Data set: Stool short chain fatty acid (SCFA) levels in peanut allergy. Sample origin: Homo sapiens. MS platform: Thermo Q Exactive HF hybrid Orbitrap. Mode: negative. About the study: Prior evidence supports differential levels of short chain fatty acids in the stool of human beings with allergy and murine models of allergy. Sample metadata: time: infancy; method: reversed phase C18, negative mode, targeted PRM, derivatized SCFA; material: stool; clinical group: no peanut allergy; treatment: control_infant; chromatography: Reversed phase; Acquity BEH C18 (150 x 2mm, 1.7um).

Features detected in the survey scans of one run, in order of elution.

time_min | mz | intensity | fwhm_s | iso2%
8.78 | 280.0941 | 4.7e3 | 4 | -
8.78 | 207.9842 | 3.8e3 | 3 | -
8.78 | 160.9146 | 3.8e3 | 5 | -
8.79 | 395.9089 | 5.2e3 | 59 | -
8.79 | 265.9108 | 2.0e4 | 62 | -
8.79 | 471.2426 | 9.3e3 | 3 | -
8.79 | 279.9549 | 9.0e3 | 60 | -
8.79 | 235.8633 | 6.1e3 | 2 | -
8.79 | 174.9965 | 5.9e3 | 4 | -
8.79 | 180.9296 | 5.0e3 | 7 | -
8.79 | 228.9601 | 4.7e3 | 35 | -
8.79 | 193.0614 | 4.2e3 | 3 | -
8.80 | 324.8591 | 3.9e3 | 46 | -
8.80 | 195.0600 | 4.4e3 | 1 | -
8.80 | 363.8762 | 4.3e3 | 8 | -
8.80 | 284.9249 | 4.1e3 | 36 | -
8.80 | 360.9747 | 3.9e3 | 4 | -
8.80 | 277.9067 | 3.9e3 | 5 | -
8.81 | 356.1116 | 1.0e4 | 2 | -
8.81 | 212.1006 | 7.0e3 | 14 | -
8.81 | 392.8699 | 3.7e3 | 1 | -
8.81 | 470.1045 | 1.3e4 | 3 | -
8.82 | 433.8370 | 4.5e3 | 29 | -
8.82 | 387.1149 | 3.8e3 | 9 | -
8.83 | 296.1254 | 7.5e3 | 3 | -
8.83 | 363.7742 | 2.0e4 | 4 | -
8.83 | 181.0157 | 4.9e3 | 8 | -
8.83 | 181.0864 | 4.2e3 | 12 | -
8.83 | 167.1070 | 4.1e3 | 1 | -
8.84 | 327.1275 | 1.7e4 | 5 | -
8.84 | 235.9903 | 8.5e3 | 3 | -
8.84 | 343.1223 | 7.9e3 | 10 | -
8.84 | 492.7864 | 6.7e3 | 3 | -
8.84 | 367.7689 | 3.8e3 | 2 | -
8.84 | 357.1380 | 1.7e4 | 6 | -
8.84 | 365.7716 | 1.1e4 | 4 | -
8.84 | 233.9664 | 6.9e3 | 4 | -
8.84 | 174.9964 | 6.5e3 | 3 | -
8.84 | 274.9606 | 4.0e3 | 2 | -
8.85 | 267.8732 | 1.7e4 | 4 | -
8.85 | 494.7841 | 7.8e3 | 3 | -
8.85 | 218.0569 | 4.1e3 | 7 | -
8.85 | 273.9067 | 3.8e3 | 2 | -
8.85 | 361.7765 | 1.5e4 | 4 | -
8.85 | 266.8790 | 5.6e3 | 3 | -
8.85 | 255.8222 | 5.4e3 | 26 | -
8.85 | 323.9007 | 4.4e3 | 44 | -
8.85 | 223.0916 | 4.2e3 | 10 | -
8.85 | 181.9734 | 1.8e4 | 9 | -
8.85 | 491.1849 | 7.5e3 | 3 | -
8.85 | 358.1416 | 3.8e3 | 4 | -
8.86 | 187.8883 | 4.1e3 | 19 | -
8.86 | 171.8311 | 3.8e3 | 1 | -
8.86 | 173.1177 | 4.5e3 | 40 | -
8.86 | 154.8976 | 4.0e3 | 9 | -
8.87 | 157.8716 | 6.1e3 | 9 | -
8.87 | 248.8912 | 4.6e3 | 13 | -
8.87 | 257.1396 | 4.6e3 | 12 | -
8.87 | 292.0942 | 8.6e3 | 3 | -
8.87 | 427.1799 | 6.2e3 | 3 | -
8.87 | 345.8645 | 4.6e3 | 17 | -
8.88 | 254.9058 | 5.2e3 | 15 | -
8.88 | 472.1590 | 1.3e4 | 3 | -
8.89 | 171.8313 | 4.1e3 | 3 | -
8.89 | 227.1287 | 5.0e3 | 24 | -
8.89 | 356.8882 | 4.2e3 | 26 | -
8.90 | 205.8393 | 1.1e4 | 59 | -
8.90 | 174.9153 | 4.3e3 | 2 | -
8.91 | 321.9428 | 4.9e3 | 19 | -
8.91 | 154.9320 | 4.2e3 | 11 | -
8.92 | 406.2351 | 4.2e3 | 2 | -
8.92 | 235.8631 | 7.1e3 | 3 | -
8.92 | 388.8789 | 4.9e3 | 54 | -
8.92 | 471.2029 | 3.9e3 | 2 | -
8.93 | 363.8698 | 5.3e3 | 59 | -
8.93 | 489.8714 | 5.1e3 | 31 | -
8.93 | 321.9040 | 5.0e3 | 30 | -
8.93 | 171.8310 | 4.4e3 | 4 | -
8.93 | 322.1411 | 1.2e4 | 3 | -
8.93 | 469.2270 | 7.2e3 | 3 | -
8.93 | 174.9965 | 6.4e3 | 7 | -
8.93 | 157.8712 | 5.2e3 | 5 | -
8.93 | 310.8623 | 4.8e3 | 20 | -
8.93 | 297.2441 | 4.0e3 | 5 | -
8.93 | 256.8464 | 4.0e3 | 3 | -
8.93 | 392.1192 | 8.7e3 | 3 | -
8.93 | 235.9902 | 8.3e3 | 7 | -
8.94 | 324.1316 | 4.4e3 | 3 | -
8.94 | 358.1780 | 4.2e3 | 6 | -
8.94 | 313.1119 | 4.9e3 | 6 | -
8.95 | 391.8972 | 5.0e3 | 40 | -
8.95 | 219.9310 | 3.8e3 | 11 | -
8.95 | 314.8511 | 3.8e3 | 13 | -
8.97 | 357.1745 | 2.1e4 | 6 | -
8.97 | 324.1728 | 5.3e3 | 3 | -
8.97 | 437.0986 | 4.7e3 | 3 | -
8.97 | 464.1173 | 4.1e3 | 2 | -
8.97 | 264.0629 | 3.7e3 | 2 | -
8.97 | 154.9729 | 1.7e4 | 42 | -
8.97 | 378.0558 | 5.3e3 | 2 | -
8.97 | 248.8902 | 4.8e3 | 17 | -
8.97 | 298.1528 | 4.5e3 | 5 | -
8.97 | 179.8917 | 4.1e3 | 12 | -
8.98 | 322.8871 | 7.3e3 | 59 | -
8.98 | 327.8595 | 3.9e3 | 4 | -
8.98 | 237.1107 | 1.4e4 | 5 | -
8.98 | 390.8748 | 4.4e3 | 20 | -
8.98 | 195.0600 | 3.7e3 | 3 | -
8.99 | 159.1018 | 8.1e3 | 21 | -
8.99 | 179.0344 | 3.8e3 | 22 | -
9.00 | 170.8326 | 4.1e3 | 18 | -
9.00 | 169.8329 | 1.2e4 | 43 | -
9.00 | 363.0058 | 4.0e3 | 2 | -
9.01 | 380.1079 | 2.0e4 | 3 | -
9.01 | 235.9902 | 8.3e3 | 3 | -
9.01 | 345.2286 | 5.4e3 | 2 | -
9.01 | 334.1024 | 5.0e3 | 3 | -
9.01 | 297.2441 | 4.2e3 | 3 | -
9.01 | 409.1307 | 4.1e3 | 3 | -
9.01 | 214.1073 | 3.8e3 | 2 | -
9.01 | 164.8948 | 3.7e3 | 9 | -
9.01 | 230.9088 | 3.9e3 | 3 | -
9.02 | 213.0150 | 1.5e4 | 5 | -
9.02 | 167.8360 | 1.3e4 | 43 | -
9.02 | 372.1571 | 3.9e3 | 11 | -
9.02 | 157.8710 | 5.8e3 | 12 | -
9.02 | 259.1553 | 3.8e3 | 3 | -
9.03 | 304.9178 | 7.1e3 | 20 | -
9.03 | 253.9036 | 3.9e3 | 23 | -
9.03 | 267.0465 | 3.7e3 | 4 | -
9.03 | 280.8985 | 1.5e4 | 43 | -
9.03 | 342.1465 | 5.8e3 | 6 | -
9.03 | 166.9260 | 4.0e3 | 3 | -
9.03 | 261.9198 | 3.7e3 | 9 | -
9.03 | 324.0881 | 1.1e4 | 3 | -
9.03 | 155.9306 | 4.4e3 | 9 | -
9.04 | 462.8799 | 3.8e3 | 6 | -
9.04 | 193.9317 | 6.6e3 | 60 | -
9.04 | 180.0296 | 5.2e3 | 17 | -
9.05 | 444.8915 | 4.1e3 | 17 | -
9.05 | 258.0386 | 4.0e3 | 6 | -
9.05 | 235.9904 | 8.3e3 | 2 | -
9.05 | 190.9468 | 6.5e3 | 36 | -
9.05 | 171.8313 | 6.0e3 | 6 | -
9.05 | 172.9818 | 3.9e3 | 2 | -
9.06 | 246.8865 | 1.4e4 | 63 | -
9.06 | 213.0150 | 1.2e4 | 11 | -
9.06 | 355.1588 | 8.3e3 | 9 | -
9.06 | 487.2377 | 6.4e3 | 3 | -
9.06 | 322.8934 | 4.4e3 | 10 | -
9.06 | 363.8762 | 4.2e3 | 14 | -
9.06 | 294.9151 | 3.8e3 | 3 | -
9.06 | 311.0962 | 6.3e3 | 6 | -
9.07 | 298.1528 | 4.2e3 | 4 | -
9.07 | 311.8521 | 3.9e3 | 3 | -
9.08 | 369.8613 | 4.4e3 | 16 | -
9.08 | 256.8464 | 4.2e3 | 7 | -
9.08 | 161.9128 | 3.7e3 | 7 | -
9.09 | 357.1745 | 2.3e4 | 5 | -
9.09 | 314.8743 | 6.9e3 | 36 | -
9.09 | 174.9963 | 6.3e3 | 9 | -
9.09 | 242.8747 | 5.9e3 | 22 | -
9.09 | 327.1917 | 1.0e4 | 13 | -
9.09 | 365.8894 | 4.1e3 | 3 | -
9.09 | 294.9856 | 3.7e3 | 17 | -
9.10 | 354.8960 | 4.0e3 | 3 | -
9.10 | 154.8976 | 3.9e3 | 11 | -
9.10 | 201.9057 | 1.0e4 | 60 | -
9.10 | 329.8387 | 1.0e4 | 58 | -
9.10 | 222.8990 | 5.2e3 | 59 | -
9.11 | 261.8511 | 2.0e4 | 63 | -
9.11 | 344.9793 | 6.8e3 | 5 | -
9.11 | 157.8716 | 6.4e3 | 11 | -
9.11 | 351.9011 | 4.6e3 | 9 | -
9.11 | 207.8777 | 3.8e3 | 6 | -
9.11 | 151.0392 | 1.5e4 | 18 | -
9.11 | 182.8995 | 1.2e4 | 61 | -
9.11 | 311.8338 | 5.7e3 | 30 | -
9.11 | 180.9293 | 4.9e3 | 21 | -
9.11 | 387.1150 | 4.0e3 | 21 | -
9.12 | 325.1119 | 1.1e4 | 4 | -
9.12 | 216.8535 | 5.9e3 | 30 | -
9.12 | 386.8627 | 4.7e3 | 44 | -
9.13 | 296.9978 | 1.5e4 | 3 | -
9.13 | 470.1434 | 6.5e3 | 3 | -
9.14 | 429.8600 | 7.2e3 | 59 | -
9.14 | 184.0075 | 3.9e3 | 2 | -
9.14 | 283.1345 | 7.4e3 | 3 | -
9.14 | 166.0138 | 5.0e3 | 27 | -
9.14 | 185.0062 | 4.5e3 | 57 | -
9.14 | 381.1358 | 4.5e3 | 3 | -
9.14 | 433.8370 | 4.2e3 | 8 | -
9.14 | 154.9320 | 3.9e3 | 5 | -
9.14 | 246.1578 | 3.8e3 | 2 | -
9.15 | 281.1375 | 1.7e4 | 4 | -
9.15 | 308.1566 | 1.4e4 | 4 | -
9.15 | 235.9904 | 8.9e3 | 9 | -
9.15 | 433.8714 | 8.7e3 | 60 | -
9.15 | 342.0514 | 7.4e3 | 4 | -
9.15 | 174.9965 | 6.8e3 | 8 | -
9.15 | 181.0156 | 5.0e3 | 9 | -
9.15 | 344.0491 | 4.7e3 | 3 | -
9.15 | 196.8849 | 4.6e3 | 3 | -
9.15 | 188.8871 | 4.5e3 | 24 | -
9.15 | 207.9840 | 3.8e3 | 9 | -
9.15 | 285.9739 | 1.4e4 | 2 | -
9.15 | 358.1476 | 1.3e4 | 4 | -
9.15 | 377.8441 | 5.3e3 | 34 | -
9.15 | 243.1479 | 5.1e3 | 3 | -
9.15 | 209.8335 | 4.4e3 | 27 | -
9.15 | 214.1073 | 4.4e3 | 8 | -
9.15 | 226.9006 | 4.3e3 | 3 | -
9.15 | 379.8211 | 4.1e3 | 1 | -
9.15 | 253.9036 | 3.9e3 | 7 | -
9.15 | 287.9709 | 3.7e3 | 2 | -
9.16 | 330.8995 | 1.2e4 | 63 | -
9.16 | 263.8896 | 4.5e3 | 18 | -
9.16 | 174.9155 | 4.0e3 | 2 | -
9.16 | 249.0302 | 5.0e3 | 16 | -
9.16 | 179.8917 | 3.9e3 | 6 | -
9.17 | 401.8857 | 5.7e3 | 60 | -
9.17 | 183.9126 | 4.1e3 | 9 | -
9.18 | 465.2394 | 1.6e4 | 3 | 32
9.18 | 215.8682 | 1.4e4 | 60 | -
9.18 | 250.8875 | 1.0e4 | 60 | -
9.18 | 470.2764 | 7.2e3 | 3 | -
9.18 | 267.8482 | 6.8e3 | 47 | -
9.18 | 355.1225 | 5.9e3 | 4 | -
9.18 | 403.2705 | 5.8e3 | 5 | -
9.18 | 324.1205 | 5.0e3 | 3 | -
9.18 | 387.8757 | 4.7e3 | 3 | -
9.18 | 171.8313 | 4.7e3 | 9 | -
9.18 | 285.1170 | 3.8e3 | 3 | -
9.18 | 193.9262 | 5.8e3 | 59 | -
9.18 | 341.1795 | 4.0e3 | 10 | -
9.19 | 415.1378 | 1.1e4 | 3 | -
9.19 | 298.9435 | 4.5e3 | 18 | -
9.19 | 307.8562 | 4.1e3 | 4 | -
9.19 | 451.2709 | 8.5e3 | 3 | -
9.19 | 379.1565 | 7.9e3 | 15 | -
9.19 | 261.8926 | 5.2e3 | 58 | -
9.19 | 405.2652 | 5.0e3 | 2 | -
9.19 | 263.8895 | 4.1e3 | 2 | -
9.19 | 255.0698 | 3.8e3 | 2 | -
9.20 | 292.0943 | 1.4e4 | 5 | -
9.20 | 210.9161 | 5.5e3 | 47 | -
9.20 | 367.1366 | 5.4e3 | 8 | -
9.20 | 351.9010 | 5.1e3 | 5 | -
9.20 | 275.0751 | 5.1e3 | 3 | -
9.20 | 204.9366 | 4.2e3 | 4 | -
9.20 | 341.1608 | 4.0e3 | 2 | -
9.20 | 252.8835 | 3.7e3 | 2 | -
9.20 | 487.2377 | 1.4e4 | 2 | -
9.20 | 237.1011 | 9.4e3 | 3 | -
9.21 | 332.9951 | 1.4e4 | 2 | -
9.21 | 334.9928 | 8.7e3 | 2 | -
9.21 | 304.0918 | 5.0e3 | 3 | -
9.21 | 160.9347 | 9.2e3 | 33 | -
9.21 | 163.8966 | 8.8e3 | 45 | -
9.21 | 300.1523 | 6.8e3 | 15 | -
9.21 | 460.0866 | 4.2e3 | 6 | -
9.21 | 209.0850 | 6.6e3 | 3 | -
9.21 | 157.8714 | 6.6e3 | 1 | -
9.21 | 230.8998 | 6.3e3 | 58 | -
9.21 | 225.9155 | 5.1e3 | 58 | -
9.21 | 312.1361 | 4.1e3 | 6 | -
9.22 | 296.9978 | 1.3e4 | 3 | -
9.22 | 282.1098 | 6.6e3 | 3 | -
9.22 | 329.0669 | 5.6e3 | 2 | -
9.22 | 299.1602 | 1.1e4 | 12 | -
9.23 | 312.1723 | 1.5e4 | 37 | -
9.23 | 297.0620 | 5.3e3 | 14 | -
9.23 | 188.9070 | 4.4e3 | 3 | -
9.23 | 444.8916 | 3.9e3 | 3 | -
9.23 | 391.8970 | 3.7e3 | 2 | -
9.23 | 339.1101 | 2.1e4 | 2 | -
9.23 | 185.9155 | 1.2e4 | 52 | -
9.23 | 464.8789 | 9.3e3 | 4 | -
9.23 | 228.9028 | 9.0e3 | 12 | -
9.23 | 398.8870 | 8.2e3 | 36 | -
9.23 | 383.1434 | 7.5e3 | 9 | -
9.23 | 246.0939 | 7.2e3 | 1 | -
9.23 | 469.9134 | 7.2e3 | 5 | -
9.23 | 340.2035 | 5.0e3 | 22 | -
9.24 | 300.9024 | 1.8e4 | 69 | -
9.24 | 224.9212 | 8.2e3 | 57 | -
9.25 | 333.8982 | 1.5e4 | 1 | -
9.25 | 224.9991 | 1.4e4 | 62 | -
9.26 | 227.9817 | 1.8e4 | 4 | -
9.26 | 232.7639 | 1.5e4 | 3 | -
9.26 | 343.0544 | 1.9e4 | 6 | -
9.26 | 187.0970 | 1.7e4 | 5 | -
9.26 | 272.8992 | 1.6e4 | 11 | -
9.26 | 239.1230 | 1.6e4 | 9 | -
9.27 | 377.2395 | 2.2e4 | 5 | -
9.27 | 448.0419 | 1.9e4 | 4 | -
9.27 | 256.9551 | 1.9e4 | 14 | -
9.27 | 254.9171 | 1.8e4 | 2 | -
9.27 | 355.0864 | 1.8e4 | 5 | -
9.27 | 386.0889 | 1.8e4 | 4 | -
9.27 | 370.0257 | 1.7e4 | 5 | -
9.27 | 381.1358 | 2.2e4 | 3 | -
9.27 | 196.9465 | 1.9e4 | 34 | -
9.27 | 232.9318 | 1.8e4 | 67 | -
9.27 | 372.0226 | 1.8e4 | 2 | -
9.27 | 348.0894 | 1.3e4 | 4 | -
9.28 | 198.9223 | 2.1e4 | 4 | -
9.28 | 362.0906 | 1.7e4 | 5 | -
9.29 | 333.8983 | 1.9e4 | 2 | -
9.29 | 343.9063 | 1.7e4 | 10 | -
9.29 | 243.9471 | 1.6e4 | 16 | -
9.29 | 388.0880 | 1.4e4 | 3 | -
9.29 | 154.9179 | 1.1e4 | 3 | -
9.29 | 306.1439 | 1.9e4 | 2 | -
9.29 | 289.1539 | 1.6e4 | 4 | -
9.29 | 257.9086 | 1.5e4 | 15 | -
9.29 | 382.0518 | 1.3e4 | 3 | -
9.30 | 229.1653 | 1.6e4 | 5 | -
9.30 | 234.9118 | 1.6e4 | 4 | -
9.30 | 346.0799 | 1.1e4 | 5 | -
9.30 | 309.1537 | 2.0e4 | 6 | -
9.30 | 300.9319 | 1.6e4 | 2 | -
9.30 | 468.8971 | 1.1e4 | 2 | -
9.31 | 211.0973 | 1.1e4 | 14 | -
9.31 | 241.1357 | 2.2e4 | 3 | -
9.31 | 405.2652 | 1.6e4 | 2 | -
9.31 | 226.1105 | 1.4e4 | 13 | -
9.32 | 356.1351 | 2.3e4 | 2 | -
9.32 | 241.8923 | 1.5e4 | 2 | -
9.32 | 355.1121 | 1.2e4 | 2 | -
9.32 | 451.2707 | 1.2e4 | 2 | -
9.32 | 403.8786 | 1.1e4 | 12 | -
9.32 | 343.1224 | 7.7e3 | 6 | -
9.32 | 366.1441 | 2.2e4 | 23 | -
9.32 | 326.9039 | 1.3e4 | 4 | -
9.32 | 265.8901 | 1.2e4 | 11 | -
9.32 | 299.1598 | 1.1e4 | 2 | -
9.32 | 173.0812 | 1.1e4 | 13 | -
9.32 | 252.9967 | 7.9e3 | 11 | -
9.32 | 201.9320 | 7.6e3 | 11 | -
9.32 | 221.9026 | 7.3e3 | 12 | -
9.32 | 174.9962 | 6.7e3 | 2 | -
9.32 | 185.0814 | 5.4e3 | 11 | -
9.32 | 294.9854 | 5.0e3 | 2 | -
9.33 | 261.8511 | 2.3e4 | 13 | -
9.33 | 215.1286 | 8.8e3 | 12 | -
9.33 | 273.0844 | 6.6e3 | 3 | -
9.33 | 188.9326 | 5.5e3 | 11 | -
9.33 | 298.9435 | 4.3e3 | 3 | -
9.33 | 159.1018 | 6.1e3 | 11 | -
9.33 | 297.0630 | 5.4e3 | 2 | -
9.34 | 237.1011 | 1.3e4 | 3 | -
9.34 | 433.0940 | 1.0e4 | 2 | -
9.34 | 235.8619 | 8.9e3 | 3 | -
9.34 | 304.0918 | 7.4e3 | 3 | -
9.34 | 244.2234 | 4.5e3 | 2 | -
9.34 | 350.8586 | 4.2e3 | 5 | -
9.34 | 159.0654 | 1.2e4 | 13 | -
9.34 | 300.1523 | 9.4e3 | 11 | -
9.34 | 240.9110 | 6.3e3 | 4 | -
9.34 | 228.9939 | 6.0e3 | 2 | -
9.34 | 180.9230 | 5.4e3 | 11 | -
9.34 | 204.9365 | 5.2e3 | 2 | -
9.34 | 199.0971 | 4.9e3 | 4 | -
9.34 | 351.9011 | 4.2e3 | 8 | -
9.35 | 274.0781 | 1.8e4 | 4 | -
9.35 | 282.1097 | 1.2e4 | 3 | -
9.35 | 241.8825 | 9.7e3 | 11 | -
9.35 | 372.1570 | 6.2e3 | 4 | -
9.35 | 185.0425 | 5.1e3 | 3 | -
9.35 | 181.9466 | 4.9e3 | 5 | -
9.35 | 315.1241 | 1.3e4 | 3 | -
9.35 | 334.9928 | 1.2e4 | 3 | -
9.35 | 361.2025 | 6.8e3 | 3 | -
9.35 | 488.8291 | 6.0e3 | 12 | -
9.35 | 261.8926 | 5.9e3 | 9 | -
9.35 | 257.8193 | 4.7e3 | 10 | -
9.35 | 308.1255 | 4.3e3 | 2 | -
9.35 | 438.8743 | 4.3e3 | 6 | -
9.35 | 187.8882 | 4.3e3 | 2 | -
9.35 | 433.8716 | 8.2e3 | 12 | -
9.35 | 185.0062 | 4.4e3 | 4 | -
9.35 | 332.9322 | 3.9e3 | 2 | -
9.35 | 164.8948 | 3.8e3 | 2 | -
9.35 | 268.9073 | 3.7e3 | 2 | -
9.36 | 332.9950 | 1.8e4 | 3 | -
9.36 | 297.2440 | 6.1e3 | 4 | -
9.36 | 193.9317 | 5.4e3 | 11 | -
9.36 | 321.9428 | 3.7e3 | 6 | -
9.36 | 469.2269 | 9.3e3 | 2 | -
9.36 | 364.8781 | 6.1e3 | 10 | -
9.36 | 210.9161 | 6.0e3 | 11 | -
9.36 | 291.8840 | 5.9e3 | 11 | -
9.36 | 174.9964 | 5.5e3 | 4 | -
9.36 | 434.1317 | 4.6e3 | 6 | -
9.36 | 433.8368 | 4.4e3 | 3 | -
9.36 | 287.9129 | 3.7e3 | 4 | -
9.37 | 157.8714 | 6.7e3 | 3 | -
9.37 | 267.8482 | 5.6e3 | 10 | -
9.37 | 213.0150 | 5.5e3 | 10 | -
